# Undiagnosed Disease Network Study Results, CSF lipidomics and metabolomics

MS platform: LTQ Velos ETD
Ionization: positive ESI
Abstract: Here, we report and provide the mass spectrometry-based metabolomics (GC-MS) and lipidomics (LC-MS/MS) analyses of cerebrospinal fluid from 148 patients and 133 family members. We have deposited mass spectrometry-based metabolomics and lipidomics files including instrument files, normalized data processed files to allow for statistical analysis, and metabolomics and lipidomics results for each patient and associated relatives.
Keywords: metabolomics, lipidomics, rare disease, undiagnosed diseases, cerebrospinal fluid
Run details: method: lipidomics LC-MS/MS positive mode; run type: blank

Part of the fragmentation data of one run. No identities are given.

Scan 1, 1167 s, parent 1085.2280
| m/z | rel. int. |
|---|---|
| 638.9977 | 5 |
| 742.9623 | 5 |
| 863.0513 | 7 |
| 926.3514 | 7 |
| 967.6979 | 10 |
| 969.4083 | 16 |
| 987.2542 | 6 |
| 1000.0747 | 100 |
| 1000.7580 | 10 |
| 1011.0019 | 15 |
| 1012.8651 | 7 |
| 1013.5014 | 7 |
| 1018.2444 | 6 |
| 1025.0973 | 34 |
| 1027.2845 | 28 |
| 1039.8120 | 8 |
| 1041.1539 | 25 |
| 1047.4944 | 17 |
| 1049.3483 | 10 |
| 1067.0220 | 21 |
| 1068.1189 | 7 |
| 1068.8501 | 18 |

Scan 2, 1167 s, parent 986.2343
| m/z | rel. int. |
|---|---|
| 713.1404 | 3 |
| 729.0698 | 4 |
| 847.1891 | 4 |
| 878.0829 | 5 |
| 879.1898 | 18 |
| 951.2932 | 5 |
| 967.9154 | 11 |
| 969.0836 | 100 |

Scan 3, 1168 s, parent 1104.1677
| m/z | rel. int. |
|---|---|
| 588.2433 | 45 |
| 657.0274 | 23 |
| 825.4563 | 24 |
| 826.0809 | 36 |
| 851.0643 | 32 |
| 921.0891 | 26 |
| 924.7281 | 22 |
| 950.9526 | 40 |
| 988.5794 | 51 |
| 1018.8756 | 100 |
| 1019.7883 | 33 |
| 1034.5723 | 41 |
| 1039.1942 | 23 |
| 1042.2839 | 59 |
| 1044.4904 | 45 |
| 1053.0846 | 32 |
| 1067.8109 | 43 |
| 1068.9784 | 81 |
| 1076.5146 | 42 |
| 1086.1652 | 31 |
| 1087.1958 | 53 |
| 1090.5178 | 46 |

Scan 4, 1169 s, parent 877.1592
| m/z | rel. int. |
|---|---|
| 461.0620 | 4 |
| 534.8875 | 4 |
| 668.8792 | 3 |
| 682.9706 | 10 |
| 757.0752 | 17 |
| 770.9890 | 100 |
| 771.9263 | 3 |
| 785.7307 | 5 |
| 786.9781 | 81 |
| 787.7666 | 3 |
| 788.9553 | 13 |
| 789.8873 | 8 |
| 817.0737 | 3 |
| 845.1341 | 38 |
| 859.0135 | 67 |
| 860.1068 | 16 |
| 860.9560 | 9 |

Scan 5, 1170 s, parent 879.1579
| m/z | rel. int. |
|---|---|
| 461.8647 | 3 |
| 611.1650 | 3 |
| 683.8579 | 5 |
| 685.0906 | 6 |
| 758.1867 | 3 |
| 759.1595 | 21 |
| 771.2482 | 13 |
| 772.3824 | 34 |
| 773.1765 | 100 |
| 774.1086 | 4 |
| 787.8958 | 20 |
| 789.0485 | 83 |
| 791.0433 | 17 |
| 792.2398 | 8 |
| 794.1868 | 6 |
| 846.0291 | 5 |
| 847.1404 | 39 |
| 861.1542 | 98 |
| 862.0863 | 8 |
| 862.8746 | 15 |

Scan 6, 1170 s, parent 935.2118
| m/z | rel. int. |
|---|---|
| 307.0618 | 16 |
| 382.1404 | 13 |
| 456.0481 | 30 |
| 529.0729 | 24 |
| 530.0680 | 32 |
| 540.8256 | 19 |
| 603.2241 | 47 |
| 604.1932 | 43 |
| 678.1817 | 17 |
| 772.3011 | 15 |
| 773.0991 | 35 |
| 847.1528 | 58 |
| 849.9775 | 19 |
| 851.0743 | 19 |
| 875.3372 | 26 |
| 876.4097 | 15 |
| 899.5773 | 34 |
| 900.2649 | 100 |
| 909.1454 | 12 |
| 916.7755 | 16 |
| 917.5277 | 19 |
| 919.1804 | 23 |

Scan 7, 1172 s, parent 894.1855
| m/z | rel. int. |
|---|---|
| 770.9740 | 18 |
| 786.0891 | 4 |
| 787.0153 | 42 |
| 845.0372 | 14 |
| 859.0344 | 33 |
| 860.9921 | 8 |
| 876.2065 | 24 |
| 877.1036 | 100 |

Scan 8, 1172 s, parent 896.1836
| m/z | rel. int. |
|---|---|
| 758.9075 | 3 |
| 772.1016 | 5 |
| 773.0900 | 20 |
| 788.4393 | 18 |
| 789.1151 | 34 |
| 846.9507 | 22 |
| 861.1838 | 36 |
| 863.1890 | 10 |
| 878.5153 | 47 |
| 879.1852 | 100 |
| 880.2402 | 4 |

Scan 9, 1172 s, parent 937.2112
| m/z | rel. int. |
|---|---|
| 342.0154 | 20 |
| 355.2717 | 32 |
| 358.2734 | 34 |
| 457.0532 | 27 |
| 485.3293 | 32 |
| 490.9307 | 19 |
| 579.7513 | 32 |
| 590.6339 | 37 |
| 603.4881 | 20 |
| 604.1856 | 20 |
| 702.1676 | 19 |
| 773.2017 | 25 |
| 817.2159 | 45 |
| 849.2648 | 34 |
| 851.8046 | 51 |
| 853.1021 | 30 |
| 874.0951 | 18 |
| 878.2119 | 41 |
| 902.2278 | 62 |
| 905.0784 | 42 |
| 919.0768 | 100 |
| 919.7362 | 33 |

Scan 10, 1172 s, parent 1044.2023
| m/z | rel. int. |
|---|---|
| 905.1360 | 11 |
| 993.0736 | 100 |
| 1009.0057 | 57 |
| 1026.9502 | 7 |
| 1027.9537 | 3 |

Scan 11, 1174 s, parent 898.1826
| m/z | rel. int. |
|---|---|
| 773.0927 | 3 |
| 774.1073 | 5 |
| 775.1462 | 14 |
| 789.2028 | 6 |
| 790.2036 | 8 |
| 791.0695 | 35 |
| 849.2017 | 7 |
| 863.1419 | 14 |
| 865.0208 | 6 |
| 879.7350 | 5 |
| 880.9943 | 100 |
| 882.0818 | 4 |

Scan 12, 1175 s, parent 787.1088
| m/z | rel. int. |
|---|---|
| 311.1985 | 8 |
| 401.0069 | 7 |
| 439.0194 | 6 |
| 440.4346 | 10 |
| 506.3568 | 8 |
| 548.6412 | 6 |
| 550.1125 | 8 |
| 632.5962 | 6 |
| 683.1559 | 6 |
| 699.0854 | 10 |
| 702.1918 | 40 |
| 713.4810 | 8 |
| 726.9152 | 14 |
| 729.5074 | 15 |
| 744.6404 | 6 |
| 748.7795 | 6 |
| 751.7496 | 8 |
| 768.6930 | 20 |
| 769.6205 | 26 |
| 770.5572 | 7 |
| 771.1870 | 100 |
| 772.1111 | 7 |

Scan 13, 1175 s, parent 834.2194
| m/z | rel. int. |
|---|---|
| 149.0449 | 6 |
| 207.0323 | 7 |
| 223.0636 | 29 |
| 225.0430 | 13 |
| 266.9990 | 23 |
| 281.0511 | 50 |
| 285.0096 | 27 |
| 299.0617 | 24 |
| 341.0177 | 30 |
| 355.0701 | 100 |
| 359.0284 | 15 |
| 371.1005 | 4 |
| 429.0886 | 7 |

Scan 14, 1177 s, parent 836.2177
| m/z | rel. int. |
|---|---|
| 149.0452 | 7 |
| 207.0327 | 8 |
| 223.0635 | 40 |
| 225.0458 | 14 |
| 266.9987 | 27 |
| 267.9994 | 8 |
| 281.0510 | 55 |
| 282.0514 | 22 |
| 283.0483 | 18 |
| 285.0095 | 32 |
| 287.0074 | 14 |
| 299.0614 | 26 |
| 300.0609 | 12 |
| 301.0584 | 12 |
| 341.0174 | 25 |
| 342.0177 | 14 |
| 343.0148 | 19 |
| 355.0699 | 100 |
| 356.0706 | 52 |
| 357.0677 | 72 |
| 359.0279 | 12 |
| 361.0260 | 10 |

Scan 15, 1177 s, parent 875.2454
| m/z | rel. int. |
|---|---|
| 619.3209 | 8 |
| 712.5882 | 10 |
| 733.4077 | 11 |
| 740.9329 | 8 |
| 758.7903 | 22 |
| 764.0024 | 16 |
| 771.2004 | 32 |
| 785.3842 | 9 |
| 786.9543 | 22 |
| 789.9397 | 72 |
| 792.8976 | 10 |
| 815.0477 | 21 |
| 815.7701 | 12 |
| 816.6135 | 17 |
| 817.2473 | 16 |
| 831.1567 | 18 |
| 832.2338 | 11 |
| 839.0088 | 16 |
| 839.8990 | 14 |
| 856.8911 | 15 |
| 857.7371 | 27 |
| 859.1522 | 100 |

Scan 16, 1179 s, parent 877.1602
| m/z | rel. int. |
|---|---|
| 475.0224 | 6 |
| 597.8015 | 6 |
| 677.4735 | 7 |
| 683.0887 | 6 |
| 699.8176 | 5 |
| 771.0195 | 98 |
| 773.2072 | 15 |
| 787.0172 | 100 |
| 787.8596 | 7 |
| 788.6473 | 15 |
| 791.6934 | 6 |
| 792.5397 | 9 |
| 816.9962 | 6 |
| 818.5409 | 9 |
| 839.1015 | 12 |
| 841.5470 | 16 |
| 844.8963 | 29 |
| 848.7623 | 6 |
| 858.3414 | 20 |
| 859.1744 | 72 |
| 860.1102 | 16 |
| 861.0646 | 59 |

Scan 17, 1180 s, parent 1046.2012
| m/z | rel. int. |
|---|---|
| 907.1136 | 10 |
| 921.1608 | 3 |
| 923.1322 | 11 |
| 939.0558 | 15 |
| 994.4951 | 9 |
| 995.1282 | 59 |
| 1009.1729 | 3 |
| 1010.3433 | 19 |
| 1011.1643 | 100 |
| 1027.9067 | 4 |
| 1029.0359 | 17 |

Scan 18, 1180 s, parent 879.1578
| m/z | rel. int. |
|---|---|
| 341.3055 | 13 |
| 355.1099 | 23 |
| 356.2009 | 15 |
| 430.1886 | 16 |
| 446.3000 | 14 |
| 503.9288 | 14 |
| 578.0618 | 14 |
| 771.0403 | 14 |
| 773.2190 | 100 |
| 789.1508 | 74 |
| 791.1058 | 28 |
| 794.1093 | 27 |
| 816.2727 | 42 |
| 820.5536 | 15 |
| 821.4581 | 13 |
| 830.4008 | 18 |
| 843.5894 | 17 |
| 847.2281 | 23 |
| 860.4868 | 19 |
| 861.3938 | 90 |
| 862.3170 | 21 |
| 863.2798 | 27 |

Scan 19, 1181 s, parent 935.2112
| m/z | rel. int. |
|---|---|
| 456.1319 | 17 |
| 603.3506 | 23 |
| 604.2148 | 23 |
| 732.5061 | 14 |
| 758.8798 | 23 |
| 773.2269 | 28 |
| 819.5665 | 24 |
| 846.3203 | 17 |
| 847.1903 | 100 |
| 849.8858 | 19 |
| 850.6483 | 17 |
| 873.4041 | 12 |
| 874.8893 | 17 |
| 876.5871 | 18 |
| 877.7856 | 31 |
| 892.1602 | 16 |
| 899.6628 | 29 |
| 900.3835 | 31 |
| 906.3796 | 12 |
| 916.8535 | 28 |
| 917.7030 | 28 |
| 919.2515 | 14 |

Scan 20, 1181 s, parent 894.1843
| m/z | rel. int. |
|---|---|
| 147.0656 | 26 |
| 149.0447 | 49 |
| 183.8783 | 5 |
| 221.0840 | 26 |
| 239.0928 | 7 |
| 266.8003 | 5 |
| 281.0510 | 18 |
| 299.0608 | 10 |
| 306.0953 | 6 |
| 306.9174 | 6 |
| 400.9840 | 13 |
| 429.9962 | 6 |
| 460.9527 | 27 |
| 534.9703 | 41 |
| 590.5945 | 5 |
| 594.9355 | 62 |
| 608.9847 | 5 |
| 647.3266 | 6 |
| 652.9153 | 8 |
| 668.9543 | 100 |
| 750.6560 | 7 |
| 788.4832 | 6 |

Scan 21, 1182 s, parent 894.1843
| m/z | rel. int. |
|---|---|
| 757.0250 | 9 |
| 771.0758 | 14 |
| 787.0624 | 26 |
| 845.1000 | 43 |
| 859.1439 | 7 |
| 861.0480 | 24 |
| 875.5344 | 3 |
| 877.0309 | 100 |
| 877.8782 | 4 |

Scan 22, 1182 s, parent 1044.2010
| m/z | rel. int. |
|---|---|
| 817.1071 | 5 |
| 831.2310 | 6 |
| 885.5356 | 4 |
| 891.1660 | 5 |
| 905.1672 | 17 |
| 921.1262 | 15 |
| 937.0366 | 20 |
| 979.1213 | 4 |
| 983.9522 | 3 |
| 992.4698 | 9 |
| 993.2357 | 49 |
| 1008.5355 | 31 |
| 1009.2233 | 100 |
| 1011.3085 | 4 |
| 1027.1422 | 13 |

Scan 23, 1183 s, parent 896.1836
| m/z | rel. int. |
|---|---|
| 759.0934 | 11 |
| 773.1262 | 8 |
| 789.2135 | 16 |
| 846.5087 | 9 |
| 847.1970 | 45 |
| 861.2878 | 6 |
| 863.0859 | 33 |
| 877.6662 | 4 |
| 879.1060 | 100 |

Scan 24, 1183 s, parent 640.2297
| m/z | rel. int. |
|---|---|
| 237.0493 | 100 |
| 311.0806 | 14 |
| 355.0316 | 3 |
| 371.0690 | 15 |
| 385.0725 | 6 |
| 459.0942 | 4 |

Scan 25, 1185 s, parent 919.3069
| m/z | rel. int. |
|---|---|
| 471.5021 | 14 |
| 535.0292 | 10 |
| 623.1467 | 10 |
| 697.2086 | 42 |
| 733.6047 | 10 |
| 756.8579 | 19 |
| 778.3949 | 16 |
| 783.5474 | 11 |
| 799.6939 | 13 |
| 831.0270 | 100 |
| 833.3035 | 14 |
| 834.3101 | 54 |
| 835.0455 | 10 |
| 859.3358 | 40 |
| 861.5063 | 11 |
| 875.2767 | 18 |
| 882.6269 | 28 |
| 883.4357 | 18 |
| 884.3563 | 12 |
| 900.6279 | 25 |
| 901.5141 | 54 |
| 912.8893 | 13 |

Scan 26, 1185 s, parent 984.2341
| m/z | rel. int. |
|---|---|
| 147.0652 | 33 |
| 149.0448 | 67 |
| 207.0313 | 12 |
| 221.0842 | 41 |
| 223.0643 | 15 |
| 225.0423 | 16 |
| 266.9981 | 20 |
| 281.0508 | 56 |
| 285.0090 | 21 |
| 299.0620 | 24 |
| 341.0177 | 58 |
| 344.9765 | 14 |
| 355.0703 | 84 |
| 359.0295 | 20 |
| 400.9840 | 100 |
| 415.0370 | 36 |
| 418.9947 | 23 |
| 460.9514 | 46 |
| 475.0024 | 72 |
| 489.0577 | 16 |
| 534.9690 | 15 |
| 549.0241 | 9 |

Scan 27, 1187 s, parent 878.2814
| m/z | rel. int. |
|---|---|
| 138.1464 | 4 |
| 149.0438 | 6 |
| 173.0007 | 5 |
| 221.0843 | 8 |
| 223.0633 | 8 |
| 225.0435 | 9 |
| 266.9981 | 19 |
| 281.0516 | 36 |
| 285.0131 | 11 |
| 299.0627 | 13 |
| 334.0320 | 4 |
| 340.4201 | 6 |
| 341.0176 | 52 |
| 355.0702 | 100 |
| 359.0288 | 21 |
| 398.4907 | 5 |
| 429.0945 | 7 |
| 517.7372 | 5 |
| 530.0445 | 5 |
| 591.1235 | 6 |
| 633.4148 | 5 |
| 700.1784 | 5 |

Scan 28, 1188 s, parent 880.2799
| m/z | rel. int. |
|---|---|
| 281.0659 | 6 |
| 341.0684 | 5 |
| 355.0386 | 43 |
| 356.0833 | 18 |
| 357.0993 | 30 |
| 371.1945 | 6 |
| 429.1620 | 10 |
| 430.1119 | 6 |
| 431.0744 | 7 |
| 445.1624 | 6 |
| 446.1718 | 6 |
| 447.1303 | 7 |
| 503.1295 | 8 |
| 504.0977 | 4 |
| 505.0920 | 13 |
| 577.1902 | 5 |
| 578.1929 | 8 |
| 579.0905 | 9 |
| 801.0299 | 5 |
| 815.5280 | 5 |
| 816.4539 | 24 |
| 817.1941 | 100 |

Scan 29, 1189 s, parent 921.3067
| m/z | rel. int. |
|---|---|
| 356.1795 | 3 |
| 610.8192 | 6 |
| 623.8623 | 4 |
| 625.3580 | 4 |
| 679.1157 | 5 |
| 699.1464 | 12 |
| 758.9825 | 37 |
| 769.4887 | 4 |
| 805.7131 | 5 |
| 831.0537 | 12 |
| 832.0811 | 19 |
| 833.0476 | 100 |
| 834.0804 | 8 |
| 836.2493 | 11 |
| 862.2228 | 8 |
| 863.7221 | 5 |
| 905.0789 | 11 |
| 913.1473 | 4 |

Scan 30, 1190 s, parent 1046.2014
| m/z | rel. int. |
|---|---|
| 661.5494 | 9 |
| 834.2214 | 12 |
| 848.3022 | 8 |
| 849.0939 | 18 |
| 888.9037 | 9 |
| 906.0051 | 12 |
| 907.0184 | 23 |
| 911.0624 | 9 |
| 921.2589 | 30 |
| 922.9870 | 21 |
| 937.4262 | 25 |
| 938.5302 | 34 |
| 939.1773 | 96 |
| 982.3671 | 11 |
| 987.2193 | 15 |
| 988.1319 | 9 |
| 995.1180 | 31 |
| 1010.3915 | 41 |
| 1011.1285 | 100 |
| 1027.3644 | 11 |
| 1028.3412 | 19 |
| 1029.1652 | 30 |

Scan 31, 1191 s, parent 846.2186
| m/z | rel. int. |
|---|---|
| 147.0657 | 4 |
| 149.0445 | 9 |
| 207.0324 | 8 |
| 223.0636 | 32 |
| 225.0430 | 13 |
| 266.9989 | 25 |
| 281.0510 | 48 |
| 285.0095 | 25 |
| 293.0511 | 3 |
| 297.0831 | 3 |
| 299.0617 | 21 |
| 341.0174 | 29 |
| 355.0699 | 100 |
| 359.0282 | 16 |
| 367.0699 | 7 |
| 371.1012 | 4 |
| 429.0887 | 6 |

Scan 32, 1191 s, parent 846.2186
| m/z | rel. int. |
|---|---|
| 223.0760 | 5 |
| 266.9525 | 21 |
| 280.9869 | 4 |
| 284.9819 | 6 |
| 293.0012 | 5 |
| 340.9955 | 23 |
| 354.9974 | 61 |
| 359.0063 | 4 |
| 367.0560 | 5 |
| 371.0297 | 100 |
| 415.0256 | 12 |
| 429.0236 | 33 |
| 441.0351 | 28 |
| 445.0508 | 60 |
| 459.0399 | 9 |
| 758.0634 | 6 |

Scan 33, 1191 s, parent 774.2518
| m/z | rel. int. |
|---|---|
| 134.0250 | 6 |
| 138.0998 | 6 |
| 149.0444 | 11 |
| 223.0628 | 13 |
| 225.0409 | 9 |
| 266.9992 | 21 |
| 281.0509 | 36 |
| 285.0092 | 29 |
| 299.0616 | 18 |
| 307.7740 | 5 |
| 341.0175 | 37 |
| 348.7181 | 6 |
| 355.0696 | 100 |
| 359.0292 | 23 |
| 373.1769 | 7 |
| 387.6939 | 6 |
| 429.0874 | 8 |
| 619.0443 | 6 |
| 735.6080 | 5 |
| 758.8402 | 8 |
| 759.8287 | 8 |
| 762.4091 | 7 |

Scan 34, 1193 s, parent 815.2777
| m/z | rel. int. |
|---|---|
| 97.9231 | 37 |
| 161.1706 | 40 |
| 198.2248 | 37 |
| 213.2656 | 46 |
| 283.1823 | 61 |
| 339.9906 | 46 |
| 341.3650 | 40 |
| 342.9832 | 42 |
| 421.9074 | 41 |
| 669.3580 | 44 |
| 689.2033 | 43 |
| 731.4705 | 39 |
| 796.5776 | 89 |
| 797.5806 | 100 |

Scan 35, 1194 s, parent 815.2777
| m/z | rel. int. |
|---|---|
| 283.9380 | 7 |
| 506.5058 | 7 |
| 569.1414 | 24 |
| 621.1796 | 7 |
| 666.8316 | 14 |
| 675.3216 | 7 |
| 677.1138 | 5 |
| 678.7725 | 8 |
| 686.6042 | 11 |
| 699.1665 | 21 |
| 730.0756 | 33 |
| 755.5164 | 37 |
| 757.3389 | 75 |
| 769.4838 | 6 |
| 771.3075 | 16 |
| 774.2474 | 6 |
| 779.2675 | 13 |
| 780.2490 | 6 |
| 796.7308 | 100 |
| 797.6930 | 74 |
| 799.5717 | 13 |
| 806.3484 | 7 |

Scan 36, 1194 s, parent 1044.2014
| m/z | rel. int. |
|---|---|
| 417.1739 | 3 |
| 687.3767 | 4 |
| 883.7870 | 4 |
| 899.6833 | 3 |
| 905.1624 | 18 |
| 921.1556 | 4 |
| 936.5402 | 8 |
| 937.1443 | 44 |
| 959.1793 | 16 |
| 983.8817 | 6 |
| 984.6904 | 5 |
| 986.2143 | 11 |
| 993.0860 | 100 |
| 995.2433 | 5 |
| 1007.5438 | 4 |
| 1008.4692 | 22 |
| 1009.1567 | 100 |
| 1009.8627 | 4 |
| 1011.3420 | 4 |
| 1025.3857 | 6 |
| 1026.7770 | 13 |
| 1027.8771 | 3 |

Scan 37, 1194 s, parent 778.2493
| m/z | rel. int. |
|---|---|
| 283.1434 | 20 |
| 355.1570 | 25 |
| 356.1481 | 27 |
| 357.0535 | 66 |
| 358.1013 | 25 |
| 359.0368 | 20 |
| 371.0416 | 47 |
| 372.1818 | 43 |
| 373.1159 | 91 |
| 374.0974 | 50 |
| 375.1290 | 28 |
| 431.1558 | 41 |
| 432.1298 | 26 |
| 433.1440 | 25 |
| 445.2144 | 27 |
| 446.1495 | 46 |
| 447.1228 | 100 |
| 448.1041 | 60 |
| 449.1026 | 69 |
| 521.2681 | 21 |
| 522.2100 | 21 |
| 523.1890 | 25 |

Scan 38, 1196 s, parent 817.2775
| m/z | rel. int. |
|---|---|
| 220.9405 | 5 |
| 355.1071 | 5 |
| 371.2150 | 5 |
| 475.1777 | 5 |
| 489.2903 | 5 |
| 549.1832 | 6 |
| 595.0042 | 22 |
| 596.0095 | 6 |
| 623.1189 | 23 |
| 697.1714 | 35 |
| 711.0873 | 100 |
| 711.7143 | 5 |
| 726.3531 | 13 |
| 727.1664 | 53 |
| 728.9841 | 22 |
| 729.9417 | 9 |
| 758.9042 | 5 |
| 785.1407 | 40 |
| 799.0756 | 28 |
| 799.7526 | 9 |
| 800.6147 | 5 |
| 801.2465 | 9 |

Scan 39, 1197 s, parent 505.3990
| m/z | rel. int. |
|---|---|
| 221.1758 | 17 |
| 281.1007 | 62 |
| 282.2243 | 39 |
| 283.1414 | 83 |
| 284.1687 | 15 |
| 299.1105 | 10 |
| 301.0495 | 10 |
| 343.0135 | 12 |
| 389.1770 | 9 |
| 417.1170 | 73 |
| 418.1168 | 11 |
| 419.1975 | 13 |
| 420.0233 | 17 |
| 420.9293 | 17 |
| 445.2533 | 30 |
| 446.1717 | 12 |
| 447.2585 | 36 |
| 469.1717 | 10 |
| 487.4253 | 44 |
| 488.2194 | 44 |
| 491.8263 | 23 |
| 496.9827 | 100 |

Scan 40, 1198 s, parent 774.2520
| m/z | rel. int. |
|---|---|
| 139.9306 | 5 |
| 146.8750 | 7 |
| 176.8262 | 5 |
| 219.0325 | 5 |
| 223.0635 | 16 |
| 229.7977 | 5 |
| 229.8824 | 5 |
| 266.9993 | 14 |
| 281.0514 | 29 |
| 285.0106 | 18 |
| 299.0607 | 11 |
| 341.0179 | 31 |
| 355.0704 | 100 |
| 358.8810 | 5 |
| 359.0287 | 16 |
| 371.0947 | 7 |
| 463.9598 | 6 |
| 485.0291 | 5 |

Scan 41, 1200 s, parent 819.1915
| m/z | rel. int. |
|---|---|
| 221.1592 | 6 |
| 537.0543 | 4 |
| 611.1822 | 4 |
| 623.1086 | 4 |
| 624.1069 | 6 |
| 625.0918 | 16 |
| 698.2369 | 5 |
| 699.1243 | 23 |
| 711.2296 | 6 |
| 712.2751 | 10 |
| 713.1699 | 100 |
| 727.2339 | 5 |
| 728.1898 | 14 |
| 729.1374 | 54 |
| 786.1941 | 5 |
| 787.1625 | 37 |
| 801.1237 | 33 |
| 803.2382 | 8 |

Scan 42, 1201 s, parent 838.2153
| m/z | rel. int. |
|---|---|
| 715.1174 | 3 |
| 731.4052 | 4 |
| 789.2416 | 6 |
| 803.1597 | 5 |
| 805.1912 | 3 |
| 820.0169 | 9 |
| 821.1943 | 100 |

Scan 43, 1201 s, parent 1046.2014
| m/z | rel. int. |
|---|---|
| 709.8781 | 3 |
| 905.9874 | 3 |
| 907.1005 | 22 |
| 922.8924 | 6 |
| 988.1662 | 3 |
| 988.8291 | 4 |
| 994.1497 | 11 |
| 995.0911 | 95 |
| 997.1410 | 3 |
| 1010.2335 | 26 |
| 1011.1722 | 100 |
| 1027.9873 | 3 |
| 1028.9969 | 24 |

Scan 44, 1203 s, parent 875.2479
| m/z | rel. int. |
|---|---|
| 453.7189 | 14 |
| 455.4268 | 36 |
| 508.9150 | 21 |
| 550.6741 | 15 |
| 576.6001 | 21 |
| 668.6300 | 16 |
| 722.5910 | 65 |
| 741.7369 | 24 |
| 760.2344 | 14 |
| 769.6301 | 23 |
| 787.0239 | 19 |
| 790.2606 | 51 |
| 791.2025 | 33 |
| 812.6649 | 10 |
| 817.6059 | 68 |
| 819.5284 | 17 |
| 822.6057 | 16 |
| 823.6653 | 51 |
| 839.3370 | 74 |
| 853.6378 | 31 |
| 857.8231 | 100 |
| 859.3721 | 40 |

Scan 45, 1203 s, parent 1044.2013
| m/z | rel. int. |
|---|---|
| 817.2082 | 4 |
| 891.0388 | 8 |
| 905.0981 | 16 |
| 919.1683 | 3 |
| 921.2026 | 4 |
| 937.3215 | 5 |
| 979.1616 | 19 |
| 993.1078 | 99 |
| 994.6880 | 5 |
| 1008.6523 | 33 |
| 1009.2862 | 100 |
| 1010.5842 | 5 |
| 1011.2643 | 3 |
| 1026.1045 | 7 |
| 1027.0687 | 26 |
| 1028.2284 | 3 |

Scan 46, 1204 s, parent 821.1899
| m/z | rel. int. |
|---|---|
| 222.2157 | 4 |
| 551.1618 | 3 |
| 609.1938 | 4 |
| 624.3875 | 4 |
| 626.1841 | 9 |
| 627.1295 | 14 |
| 699.0865 | 4 |
| 700.1176 | 8 |
| 701.1752 | 41 |
| 713.2097 | 18 |
| 714.2607 | 29 |
| 715.1458 | 100 |
| 729.1827 | 11 |
| 730.2669 | 19 |
| 731.1818 | 70 |
| 789.1902 | 60 |
| 803.1577 | 35 |
| 805.0895 | 6 |

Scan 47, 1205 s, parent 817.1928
| m/z | rel. int. |
|---|---|
| 221.1395 | 6 |
| 489.1174 | 3 |
| 534.9720 | 4 |
| 549.0478 | 3 |
| 563.1028 | 4 |
| 609.1006 | 5 |
| 622.9875 | 21 |
| 696.9882 | 26 |
| 711.0161 | 100 |
| 727.0001 | 60 |
| 785.0674 | 35 |
| 799.1606 | 28 |
| 801.0619 | 7 |

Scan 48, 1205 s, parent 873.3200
| m/z | rel. int. |
|---|---|
| 291.3586 | 14 |
| 311.2329 | 17 |
| 358.1455 | 23 |
| 503.2239 | 19 |
| 628.6299 | 23 |
| 643.5240 | 15 |
| 703.2960 | 18 |
| 727.9465 | 18 |
| 733.5732 | 25 |
| 753.1835 | 28 |
| 757.1237 | 21 |
| 769.8857 | 16 |
| 784.4650 | 13 |
| 785.6401 | 21 |
| 787.4671 | 30 |
| 788.1884 | 100 |
| 809.2034 | 22 |
| 813.5140 | 38 |
| 826.6190 | 16 |
| 830.4836 | 53 |
| 837.3374 | 36 |
| 855.6729 | 19 |

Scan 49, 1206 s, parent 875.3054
| m/z | rel. int. |
|---|---|
| 413.2525 | 16 |
| 609.2255 | 21 |
| 687.6691 | 23 |
| 710.6320 | 49 |
| 771.6034 | 17 |
| 773.7988 | 16 |
| 777.9800 | 34 |
| 790.1925 | 22 |
| 790.9917 | 15 |
| 792.2011 | 48 |
| 799.0356 | 22 |
| 816.9992 | 31 |
| 817.7056 | 31 |
| 833.2513 | 54 |
| 840.5300 | 26 |
| 841.8527 | 50 |
| 850.6761 | 31 |
| 858.7044 | 19 |
| 859.6890 | 100 |
| 860.9800 | 50 |
| 861.6876 | 23 |
| 868.1752 | 24 |

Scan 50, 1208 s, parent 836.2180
| m/z | rel. int. |
|---|---|
| 357.1187 | 5 |
| 373.4053 | 4 |
| 374.0808 | 3 |
| 374.9901 | 4 |
| 431.2679 | 3 |
| 432.0563 | 6 |
| 503.2235 | 5 |
| 504.1843 | 4 |
| 505.1510 | 10 |
| 506.1697 | 4 |
| 507.1182 | 14 |
| 698.9997 | 6 |
| 713.1306 | 14 |
| 728.3166 | 6 |
| 729.1547 | 16 |
| 744.0348 | 17 |
| 745.1934 | 44 |
| 787.0623 | 13 |
| 801.3104 | 6 |
| 803.1411 | 16 |
| 818.1227 | 16 |
| 819.1846 | 100 |

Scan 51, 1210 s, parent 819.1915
| m/z | rel. int. |
|---|---|
| 221.1748 | 7 |
| 401.0190 | 7 |
| 536.8979 | 3 |
| 550.1385 | 5 |
| 624.0520 | 4 |
| 625.0157 | 21 |
| 699.0367 | 46 |
| 711.1364 | 6 |
| 712.1294 | 26 |
| 713.1207 | 100 |
| 713.8838 | 3 |
| 727.1600 | 12 |
| 728.2314 | 16 |
| 729.1788 | 72 |
| 731.0208 | 11 |
| 759.0203 | 8 |
| 761.0709 | 4 |
| 783.0397 | 5 |
| 787.1063 | 50 |
| 801.1678 | 56 |
| 802.0901 | 5 |
| 803.3335 | 11 |

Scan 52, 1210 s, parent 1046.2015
| m/z | rel. int. |
|---|---|
| 758.4974 | 3 |
| 819.1381 | 7 |
| 893.0831 | 19 |
| 907.0188 | 21 |
| 961.3208 | 5 |
| 981.1537 | 21 |
| 994.2281 | 8 |
| 995.1873 | 61 |
| 997.1208 | 6 |
| 1009.6729 | 7 |
| 1011.0834 | 100 |
| 1011.7619 | 7 |
| 1013.0308 | 6 |
| 1028.4724 | 6 |
| 1029.2899 | 6 |

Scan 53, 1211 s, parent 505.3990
| m/z | rel. int. |
|---|---|
| 221.1358 | 14 |
| 223.0780 | 12 |
| 281.0714 | 85 |
| 282.0004 | 56 |
| 282.9823 | 100 |
| 299.0302 | 12 |
| 301.0229 | 13 |
| 343.0542 | 32 |
| 371.2996 | 14 |
| 417.0998 | 69 |
| 420.0294 | 22 |
| 421.0877 | 14 |
| 445.0506 | 22 |
| 446.1298 | 12 |
| 447.0257 | 24 |
| 447.8155 | 25 |
| 487.2733 | 38 |
| 488.3647 | 68 |
| 489.2750 | 12 |
| 491.8167 | 18 |
| 496.8111 | 61 |
| 497.5305 | 21 |

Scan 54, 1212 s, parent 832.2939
| m/z | rel. int. |
|---|---|
| 281.0023 | 22 |
| 299.0410 | 4 |
| 341.0140 | 3 |
| 355.1171 | 19 |
| 371.0635 | 13 |
| 429.0163 | 41 |
| 445.2144 | 14 |
| 503.0381 | 94 |
| 519.2138 | 12 |
| 725.0991 | 4 |
| 739.1226 | 5 |
| 740.2897 | 21 |
| 741.1075 | 100 |
| 744.0006 | 6 |

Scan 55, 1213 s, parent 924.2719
| m/z | rel. int. |
|---|---|
| 147.0652 | 7 |
| 149.0446 | 16 |
| 163.0605 | 14 |
| 207.0321 | 7 |
| 221.0842 | 12 |
| 223.0634 | 22 |
| 225.0426 | 11 |
| 237.0792 | 10 |
| 266.9987 | 25 |
| 281.0509 | 43 |
| 285.0094 | 30 |
| 299.0615 | 19 |
| 341.0175 | 59 |
| 355.0697 | 100 |
| 359.0286 | 32 |
| 371.0662 | 9 |
| 400.9851 | 8 |
| 415.0362 | 14 |
| 429.0874 | 14 |
| 445.0839 | 9 |
| 475.0046 | 4 |
| 519.1041 | 8 |

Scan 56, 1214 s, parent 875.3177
| m/z | rel. int. |
|---|---|
| 357.0839 | 22 |
| 429.3799 | 58 |
| 450.4545 | 33 |
| 689.2565 | 23 |
| 725.9037 | 28 |
| 738.9202 | 22 |
| 739.9061 | 24 |
| 747.0194 | 27 |
| 758.4454 | 25 |
| 789.7669 | 90 |
| 790.8178 | 62 |
| 797.1559 | 35 |
| 811.9244 | 21 |
| 815.2098 | 84 |
| 815.8211 | 27 |
| 817.5626 | 39 |
| 829.8124 | 28 |
| 831.3276 | 56 |
| 832.2264 | 23 |
| 856.7661 | 21 |
| 857.6212 | 97 |
| 858.7662 | 100 |

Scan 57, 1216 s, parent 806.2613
| m/z | rel. int. |
|---|---|
| 163.0604 | 3 |
| 237.0793 | 100 |
| 238.0800 | 29 |
| 239.0759 | 27 |
| 311.0982 | 6 |
| 313.0954 | 3 |

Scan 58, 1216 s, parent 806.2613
| m/z | rel. int. |
|---|---|
| 237.0835 | 12 |
| 238.0742 | 4 |
| 239.0724 | 4 |
| 756.3515 | 11 |
| 757.2192 | 100 |

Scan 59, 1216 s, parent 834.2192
| m/z | rel. int. |
|---|---|
| 147.0665 | 6 |
| 149.0452 | 15 |
| 207.0322 | 7 |
| 221.0836 | 6 |
| 223.0637 | 36 |
| 225.0423 | 13 |
| 266.9988 | 21 |
| 281.0509 | 61 |
| 285.0094 | 26 |
| 299.0619 | 25 |
| 341.0188 | 19 |
| 355.0698 | 100 |
| 359.0270 | 10 |
| 400.9848 | 12 |
| 415.0358 | 9 |
| 429.0891 | 4 |
| 560.3359 | 4 |
| 571.8855 | 4 |
| 655.9134 | 4 |
| 656.9050 | 5 |
| 657.8998 | 14 |
| 671.9478 | 5 |

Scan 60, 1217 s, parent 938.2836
| m/z | rel. int. |
|---|---|
| 147.0655 | 6 |
| 149.0448 | 14 |
| 207.0315 | 6 |
| 221.0839 | 11 |
| 223.0636 | 11 |
| 225.0432 | 9 |
| 237.0792 | 69 |
| 266.9987 | 23 |
| 281.0509 | 40 |
| 285.0095 | 30 |
| 299.0616 | 17 |
| 311.0977 | 4 |
| 324.9881 | 3 |
| 341.0175 | 54 |
| 355.0699 | 100 |
| 359.0281 | 27 |
| 371.1006 | 5 |
| 415.0365 | 6 |
| 429.0888 | 12 |

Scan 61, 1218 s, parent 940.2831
| m/z | rel. int. |
|---|---|
| 147.0656 | 13 |
| 149.0451 | 21 |
| 221.0834 | 13 |
| 223.0640 | 18 |
| 225.0433 | 16 |
| 237.0794 | 94 |
| 238.0797 | 21 |
| 239.0765 | 13 |
| 266.9991 | 25 |
| 267.9989 | 11 |
| 281.0511 | 49 |
| 282.0524 | 17 |
| 283.0487 | 15 |
| 285.0101 | 25 |
| 299.0614 | 16 |
| 341.0173 | 52 |
| 342.0186 | 29 |
| 343.0156 | 24 |
| 355.0701 | 100 |
| 356.0706 | 41 |
| 357.0677 | 47 |
| 359.0285 | 25 |

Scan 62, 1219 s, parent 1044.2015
| m/z | rel. int. |
|---|---|
| 771.1351 | 3 |
| 830.5367 | 5 |
| 831.1447 | 34 |
| 847.1548 | 4 |
| 905.0241 | 32 |
| 921.0533 | 5 |
| 937.0348 | 65 |
| 937.6424 | 6 |
| 956.0654 | 7 |
| 959.3784 | 11 |
| 979.1094 | 6 |
| 993.0287 | 69 |
| 1008.0185 | 9 |
| 1009.1140 | 100 |
| 1015.4766 | 4 |
| 1026.0265 | 8 |
| 1027.1646 | 10 |

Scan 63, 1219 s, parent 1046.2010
| m/z | rel. int. |
|---|---|
| 670.9509 | 8 |
| 685.0602 | 5 |
| 831.0441 | 14 |
| 833.1669 | 24 |
| 848.2875 | 6 |
| 849.1241 | 23 |
| 849.8843 | 7 |
| 907.0681 | 25 |
| 921.0891 | 9 |
| 922.9432 | 15 |
| 928.2757 | 6 |
| 937.6136 | 9 |
| 939.0318 | 89 |
| 961.2461 | 7 |
| 984.0717 | 5 |
| 993.7808 | 5 |
| 995.1454 | 100 |
| 1009.2227 | 5 |
| 1010.6218 | 35 |
| 1011.2806 | 76 |
| 1029.1107 | 8 |
| 1037.2216 | 10 |
